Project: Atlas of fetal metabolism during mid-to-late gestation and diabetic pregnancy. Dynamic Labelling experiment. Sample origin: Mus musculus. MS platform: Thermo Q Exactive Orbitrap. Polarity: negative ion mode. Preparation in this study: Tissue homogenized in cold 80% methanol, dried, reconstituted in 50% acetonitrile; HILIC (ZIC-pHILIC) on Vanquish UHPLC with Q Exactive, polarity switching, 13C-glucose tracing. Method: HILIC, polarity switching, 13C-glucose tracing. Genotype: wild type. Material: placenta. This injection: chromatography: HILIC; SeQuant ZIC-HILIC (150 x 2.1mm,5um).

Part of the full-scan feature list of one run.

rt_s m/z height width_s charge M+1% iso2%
633 171.0761 1.5e4 77 - - -
633 180.0654 1.3e4 70 - - -
633 131.0700 1.1e4 70 - - -
636 247.0563 2.4e5 13 - - -
636 504.9418 2.2e5 16 - - -
636 229.0455 1.9e5 13 - - -
636 677.0887 1.3e5 13 1 26 -
636 275.0166 8.4e4 16 1 30 -
636 671.0802 5.6e4 17 - - -
636 254.9905 3.1e4 13 - - -
636 693.0631 2.6e4 17 - - -
636 74.9894 2.2e4 357 - - -
636 117.0655 1.9e4 383 - - -
636 89.0414 1.4e4 110 - - -
636 224.0819 1.4e4 20 - - -
636 149.0594 1.4e4 307 - - -
636 137.0230 1.4e4 97 - - -
640 128.0703 8.3e4 16 - - -
640 395.0864 7.8e4 16 - - -
640 187.1441 6.8e4 16 - - -
640 87.0348 4.8e4 20 - - -
640 163.0603 1.2e4 310 - - -
640 150.0005 9.5e3 20 - - -
643 131.0246 1.9e5 23 - - -
643 336.0150 1.6e5 16 - - -
643 86.0314 1.5e5 20 - - -
643 176.0179 1.1e5 20 - - -
643 115.0207 1.0e5 13 - - -
643 463.9974 8.2e4 13 - - -
643 132.0281 7.6e4 26 - - -
643 357.9969 5.0e4 13 - - -
643 177.0214 3.6e4 20 - - -
643 216.9274 3.4e4 93 - - -
643 773.1955 3.1e4 23 - - -
643 339.0248 2.6e4 13 - - -
643 133.0313 2.1e4 13 - - -
643 362.0496 2.0e4 20 - - -
643 133.0039 1.5e4 13 - - -
643 219.0218 1.5e4 13 - - -
646 213.0006 1.7e5 20 - - -
